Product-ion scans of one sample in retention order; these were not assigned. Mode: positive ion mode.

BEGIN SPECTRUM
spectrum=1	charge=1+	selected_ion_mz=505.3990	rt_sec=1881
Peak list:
137.1047	9%
222.7990	12%
226.9203	12%
252.9877	23%
255.1714	12%
265.2699	11%
266.1739	9%
282.9679	11%
331.1353	8%
349.2494	10%
353.1758	9%
355.0454	9%
364.9751	16%
379.4269	10%
384.2736	11%
387.0181	21%
388.9984	15%
389.9685	8%
401.2111	8%
405.1889	9%
420.1394	20%
421.1027	19%
423.1390	38%
431.2736	15%
445.1263	49%
446.0894	37%
447.1476	58%
448.3497	9%
459.4483	15%
460.8480	14%
461.7916	11%
467.2728	12%
469.0150	13%
487.2572	100%
488.3283	62%
497.1263	52%
END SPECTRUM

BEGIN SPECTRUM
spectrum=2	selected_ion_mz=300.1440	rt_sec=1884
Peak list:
161.0995	57%
200.2510	67%
240.2718	54%
243.0060	74%
245.0763	100%
256.2277	86%
264.0958	30%
265.2607	78%
282.8429	37%
END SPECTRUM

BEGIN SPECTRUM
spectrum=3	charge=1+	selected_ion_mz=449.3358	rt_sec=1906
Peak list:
85.0985	33%
99.1187	23%
141.1103	58%
142.1766	46%
149.0739	7%
150.0849	6%
215.1767	5%
285.0971	13%
289.1635	17%
290.1659	68%
291.2034	100%
291.9770	11%
293.0390	12%
301.1117	9%
307.1390	12%
308.3857	23%
309.2531	28%
333.0502	11%
343.1417	8%
353.2357	9%
361.2086	11%
363.9425	7%
367.0843	18%
368.1602	12%
381.1948	5%
389.1119	39%
390.0675	8%
391.0644	29%
391.9636	13%
393.1013	27%
394.1455	7%
405.0834	6%
417.3535	7%
431.3014	32%
432.2453	10%
433.1461	17%
END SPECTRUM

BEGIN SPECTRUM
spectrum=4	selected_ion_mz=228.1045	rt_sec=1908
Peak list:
63.0467	2%
110.0043	1%
121.1589	1%
136.9941	1%
140.1146	1%
142.1446	4%
142.8994	7%
146.1789	5%
151.0841	2%
152.1384	1%
156.1803	1%
163.0001	4%
168.0378	37%
169.8666	85%
170.8730	2%
172.1967	2%
182.1210	11%
186.1138	34%
186.9478	100%
188.1099	10%
192.1757	5%
197.9817	2%
204.9391	7%
209.2263	2%
211.0961	55%
212.2034	1%
213.2251	3%
226.0262	2%
END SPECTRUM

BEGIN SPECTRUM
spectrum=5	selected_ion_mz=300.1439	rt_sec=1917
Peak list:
161.1202	32%
167.9522	88%
225.0655	100%
226.0353	71%
245.1508	64%
258.1963	84%
END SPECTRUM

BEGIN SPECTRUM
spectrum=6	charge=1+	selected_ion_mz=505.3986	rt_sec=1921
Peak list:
174.1164	9%
192.9805	8%
265.1852	10%
268.8941	5%
283.0326	5%
321.1618	9%
349.1359	8%
364.9977	13%
367.0201	6%
371.0214	5%
385.0875	7%
387.1717	22%
389.0622	15%
409.2790	6%
409.9992	5%
411.1592	5%
417.2278	16%
420.0379	8%
420.8884	6%
423.0479	16%
424.0553	12%
436.9325	6%
438.0585	6%
440.9607	6%
444.6581	6%
445.2791	48%
446.1302	7%
447.1408	37%
448.0627	6%
461.8600	7%
464.2065	5%
469.3621	10%
487.3023	100%
488.4373	11%
489.4465	10%
497.0665	19%
END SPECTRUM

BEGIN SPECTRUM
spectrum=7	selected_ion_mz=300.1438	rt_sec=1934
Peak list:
214.9534	37%
232.1598	64%
239.9827	100%
245.0811	82%
282.3550	63%
283.1824	35%
END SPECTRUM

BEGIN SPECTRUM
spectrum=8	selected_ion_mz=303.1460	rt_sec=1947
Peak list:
302.1434	100%
302.2326	1%
302.2466	1%
302.3045	56%
302.9935	1%
303.0237	1%
303.1459	51%
303.2201	1%
303.2392	1%
303.3079	12%
END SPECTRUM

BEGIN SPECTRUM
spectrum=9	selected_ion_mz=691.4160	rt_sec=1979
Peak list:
91.0586	2%
98.9712	2%
102.0845	3%
128.9532	3%
133.0863	5%
301.1407	17%
401.2545	3%
413.2651	29%
433.2283	2%
433.2534	2%
530.2006	3%
583.3077	3%
618.1761	2%
633.5062	5%
642.9156	3%
645.0447	3%
673.4984	100%
677.8036	2%
691.4212	12%
END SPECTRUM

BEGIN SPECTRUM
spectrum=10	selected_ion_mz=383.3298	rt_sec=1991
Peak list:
107.1315	1%
123.1192	1%
155.1461	1%
157.1195	2%
159.0658	1%
177.1466	1%
197.0772	1%
211.1530	2%
213.1496	2%
219.1101	1%
225.2043	1%
235.2410	1%
239.2579	2%
245.2581	1%
247.2655	3%
251.1797	1%
253.2108	2%
257.3149	1%
267.0225	1%
271.2320	3%
281.2219	2%
285.1245	1%
299.2912	1%
301.1669	14%
309.2641	2%
323.3236	3%
324.1411	2%
325.1739	5%
326.9528	8%
327.8506	1%
337.1823	1%
341.0040	1%
355.3796	2%
365.3595	26%
366.3107	2%
383.3302	100%
END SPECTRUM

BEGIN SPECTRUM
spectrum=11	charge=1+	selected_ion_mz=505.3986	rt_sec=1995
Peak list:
233.0933	5%
267.1003	6%
281.1159	4%
297.2353	4%
323.2009	3%
329.1626	8%
334.8329	6%
351.0011	4%
364.9094	5%
365.8932	6%
375.2017	5%
379.1606	4%
386.6830	7%
387.7752	5%
389.0110	6%
391.2826	4%
417.3124	7%
421.2030	8%
422.9873	20%
424.0358	4%
429.0237	4%
436.9390	6%
445.2213	38%
446.0663	13%
447.1094	29%
448.0606	9%
449.2238	4%
461.0025	9%
462.0859	4%
463.1005	7%
469.3652	12%
475.4164	6%
487.3705	48%
488.2618	20%
496.9036	21%
505.3944	100%
END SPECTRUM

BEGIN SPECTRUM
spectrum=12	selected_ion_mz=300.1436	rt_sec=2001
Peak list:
178.0233	19%
240.0126	70%
245.0026	100%
254.1015	24%
265.1918	61%
276.9504	35%
END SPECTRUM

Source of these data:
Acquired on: LTQ Velos ETD
Study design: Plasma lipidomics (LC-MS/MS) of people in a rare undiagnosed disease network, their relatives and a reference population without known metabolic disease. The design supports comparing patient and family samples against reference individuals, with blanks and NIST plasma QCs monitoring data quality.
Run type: blank
Method: LC-MS/MS lipidomics positive mode
Title: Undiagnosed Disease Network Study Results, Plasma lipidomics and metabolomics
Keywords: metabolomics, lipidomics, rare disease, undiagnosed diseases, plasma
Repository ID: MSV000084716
